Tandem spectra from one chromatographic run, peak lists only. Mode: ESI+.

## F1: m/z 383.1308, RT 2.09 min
383.131 100
381.252 5
381.188 4
381.126 7
363.175 4
335.126 4
313.056 4
237.107 4
236.087 5
235.049 6
224.085 4
223.091 27
219.981 5
219.098 4
205.046 4
199.016 4
185.077 7
185.043 4
183.096 12
181.082 6
149.053 4
102.096 4

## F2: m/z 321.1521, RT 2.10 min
321.151 100
304.166 4
304.146 3
303.179 5
303.140 51
280.179 3
279.048 2
266.082 2
257.064 3
255.035 2
253.969 2
246.091 3
242.115 3
229.084 3
215.070 2
207.069 2
205.121 3
201.003 2
197.044 2
183.093 5
142.063 2
85.065 2

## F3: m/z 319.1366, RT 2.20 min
319.138 100
317.179 5
317.122 23
311.105 5
303.241 5
282.104 4
277.194 4
265.180 6
264.208 4
257.100 4
256.250 4
241.114 5
217.064 4
216.120 4
203.017 4
189.061 6
171.094 8
163.104 4
159.099 4
159.072 6
150.060 4
125.053 4

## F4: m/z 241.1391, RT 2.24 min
241.138 100
239.122 5
237.046 6
223.148 7
223.126 7
221.058 6
216.981 4
205.122 7
186.021 5
183.096 4
172.984 5
170.950 5
165.087 7
160.119 5
159.100 4
157.120 4
153.049 5
143.104 4
137.070 4
124.988 6
122.071 6
97.063 6

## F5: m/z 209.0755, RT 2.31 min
209.076 100
197.001 3
194.066 5
193.134 6
192.144 3
175.105 7
173.131 4
163.072 6
161.100 3
160.041 3
157.120 3
153.094 4
153.043 4
151.108 7
150.051 3
149.054 33
148.080 4
118.879 4
117.066 3
105.029 8
99.039 6
95.042 6

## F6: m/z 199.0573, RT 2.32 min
199.057 35
181.082 36
181.048 29
173.080 13
158.001 9
155.065 18
155.055 13
154.089 7
142.087 7
141.045 10
140.043 100
137.115 8
136.079 10
135.914 13
135.074 17
125.017 7
124.999 8
123.115 9
123.037 38
96.041 8
95.043 18
82.069 14

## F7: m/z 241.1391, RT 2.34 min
241.141 100
239.125 8
239.097 5
225.131 4
223.147 5
212.105 5
212.086 7
205.127 9
193.112 7
179.144 4
179.104 5
179.036 5
178.079 4
163.074 5
155.063 4
126.049 17
125.994 4
105.026 4
99.037 9
93.061 4
87.039 4
81.062 5

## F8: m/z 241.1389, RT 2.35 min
241.139 100
239.032 3
238.090 3
224.069 3
223.133 13
223.115 12
207.137 9
205.086 3
195.052 3
181.124 5
181.087 4
178.087 4
169.058 4
158.055 3
137.092 9
137.059 3
137.017 4
133.090 3
126.049 25
113.053 4
100.040 3
95.042 3

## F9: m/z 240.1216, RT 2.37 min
240.119 100
223.106 27
221.115 19
221.074 22
219.008 11
197.122 17
193.076 16
189.002 11
188.076 13
180.122 11
179.105 13
175.067 13
171.080 13
163.069 33
155.104 13
149.094 10
144.994 11
141.087 10
132.096 11
126.092 12
126.050 16
123.074 24

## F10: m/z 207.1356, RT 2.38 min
207.134 100
205.087 17
196.062 10
195.133 10
180.066 17
177.057 10
175.069 11
167.103 13
165.121 11
161.128 9
160.097 14
160.074 12
149.093 38
145.093 13
135.110 14
130.034 11
124.119 11
120.088 11
119.080 9
109.056 13
95.077 13
81.065 14

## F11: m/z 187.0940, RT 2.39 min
187.094 42
172.049 2
170.101 3
169.173 4
169.084 37
157.049 3
152.074 4
151.071 49
142.089 3
141.085 34
124.081 5
123.075 100
113.091 2
110.062 3
105.064 2
95.080 7
81.065 7

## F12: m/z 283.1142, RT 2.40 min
283.114 100
281.137 31
281.077 5
270.072 5
266.146 12
266.112 5
265.141 35
264.122 6
261.067 9
259.025 11
249.148 6
244.124 5
227.064 5
220.057 7
195.033 6
193.116 6
165.087 11
153.084 6
149.056 6
139.045 6
125.056 5
81.065 6

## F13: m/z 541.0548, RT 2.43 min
479.251 32
415.101 7
403.111 6
379.129 7
337.110 6
337.085 7
329.091 11
297.140 9
284.157 21
283.149 100
283.106 10
281.133 33
273.028 6
272.035 11
271.113 9
271.031 89
269.135 15
235.032 6
192.134 7
181.045 19
157.009 6
156.007 24

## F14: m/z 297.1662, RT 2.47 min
297.166 100
295.135 9
288.184 3
284.073 8
279.144 5
275.089 3
254.103 3
237.123 3
215.146 4
208.103 3
207.139 3
201.119 3
193.137 3
189.123 3
182.081 4
156.097 3
155.103 4
150.121 3
148.073 3
137.059 3
97.058 3
85.059 5

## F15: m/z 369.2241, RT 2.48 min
369.224 100
367.314 6
367.204 30
367.171 26
351.210 15
349.094 9
348.999 5
335.157 5
327.077 5
316.119 5
309.050 8
308.098 5
299.087 6
290.124 7
283.108 6
275.087 6
235.091 7
229.116 5
223.061 6
157.042 10
133.072 5
117.068 5

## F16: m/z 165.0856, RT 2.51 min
165.086 100
162.052 7
153.175 5
148.085 4
147.075 7
132.061 5
125.987 6
123.078 13
117.966 8
107.079 5
105.036 9
90.940 5

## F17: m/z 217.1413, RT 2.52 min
217.141 100
198.056 6
197.114 4
197.011 5
193.057 5
188.100 4
185.122 4
183.096 9
181.121 8
179.103 4
173.082 4
158.067 4
157.111 5
153.127 4
137.090 6
129.067 5
125.093 10
107.078 4
97.096 13
83.078 18
81.063 4
79.048 4

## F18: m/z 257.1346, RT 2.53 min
257.135 100
240.118 4
239.119 5
238.145 5
231.052 4
210.139 4
206.126 4
183.059 3
181.099 3
179.103 4
163.114 4
163.072 4
162.059 4
150.043 3
147.128 4
121.060 6
111.077 4
109.061 3
102.086 4
90.049 3
87.058 4
83.081 3

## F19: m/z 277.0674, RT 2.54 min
277.066 100
268.083 4
261.109 3
241.094 3
233.085 3
231.087 5
223.127 3
220.083 3
219.127 4
219.096 3
218.129 4
213.040 3
208.089 4
204.077 3
187.031 3
171.115 3
165.078 4
151.062 3
149.098 3
144.971 4
129.048 12
105.036 4

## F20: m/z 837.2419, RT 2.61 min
575.198 2
343.104 2
288.018 8
287.017 38
286.022 15
285.019 100
267.120 7
250.113 3
249.110 5
156.009 15

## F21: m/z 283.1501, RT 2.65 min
283.152 100
281.136 28
265.145 39
264.132 8
263.131 17
225.109 20
207.096 8
204.068 8
200.103 8
192.053 7
183.096 16
181.046 8
167.063 12
156.007 57
123.115 9
123.077 13
123.037 61
121.027 8
108.039 11
95.051 8
92.043 8
87.040 8

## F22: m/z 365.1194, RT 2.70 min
363.195 50
363.169 37
362.693 100
349.158 39
348.192 36
319.107 44
313.103 44
304.108 57
304.081 43
278.859 36
265.105 49
238.090 89
221.119 44
183.094 36
175.064 40
157.013 39
144.108 45
143.082 43
129.048 49
122.055 45
105.028 65
95.041 35

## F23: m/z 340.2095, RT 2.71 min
338.190 12
338.106 68
337.099 12
322.129 9
281.047 9
267.158 22
237.074 12
222.140 12
193.079 14
181.045 19
177.110 37
163.072 33
155.096 28
146.091 18
143.102 10
139.079 11
133.081 63
124.077 38
111.055 8
102.062 27
89.056 100
80.047 24

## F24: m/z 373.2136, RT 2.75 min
371.166 15
336.676 18
255.130 15
252.081 14
251.145 12
211.165 100
209.117 12
209.090 13
193.162 34
188.100 77
181.052 15
177.109 27
175.149 17
166.090 67
149.060 16
144.072 62
135.113 36
133.080 47
122.061 13
111.069 13
109.095 16
89.054 29

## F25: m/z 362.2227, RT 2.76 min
289.145 9
286.013 11
270.176 9
265.174 8
261.124 12
213.114 10
207.148 8
177.110 38
168.105 10
167.068 10
165.078 9
164.101 8
163.072 42
155.097 17
151.070 8
133.082 83
124.075 15
107.065 12
102.063 14
93.032 8
89.054 100
87.035 10

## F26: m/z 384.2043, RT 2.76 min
384.204 100
382.183 7
381.696 8
306.152 2
293.197 2
290.141 2
269.067 2
269.030 2
267.128 2
253.137 2
242.109 2
234.998 2
223.123 4
199.120 3
198.052 2
188.097 2
183.100 4
183.076 2
164.066 2
133.082 2
107.044 2
87.038 2

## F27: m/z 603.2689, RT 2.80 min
433.174 5
417.163 3
416.168 20
415.163 100
291.120 2
263.079 9
245.069 15
227.056 7
209.044 3

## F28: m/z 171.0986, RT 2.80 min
171.097 11
153.077 3
143.110 4
140.077 2
135.079 5
125.092 100
112.080 2
107.080 19
101.055 5
98.099 5
97.095 99
95.076 3
87.035 2
85.058 3
83.079 54
83.044 3
81.063 6

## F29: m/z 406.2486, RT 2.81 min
265.159 7
258.082 5
243.149 7
221.134 13
199.126 21
188.098 5
177.109 52
168.105 8
166.085 5
155.094 43
155.066 4
146.089 19
142.089 5
134.085 8
133.082 100
124.076 25
111.070 4
107.065 7
102.063 23
90.056 5
89.053 87
80.048 15

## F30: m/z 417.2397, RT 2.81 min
415.167 38
415.102 21
401.160 33
395.226 12
263.077 27
249.107 12
245.069 23
227.059 13
217.136 12
210.118 24
205.089 13
193.089 12
188.100 61
177.110 55
167.067 45
166.087 47
161.059 16
155.099 11
144.073 58
133.082 100
102.058 16
89.053 82

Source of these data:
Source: Homo sapiens
Acquired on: maXis
Sample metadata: material: skin; clinical group: healthy
Data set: DrugMetabolism
Repository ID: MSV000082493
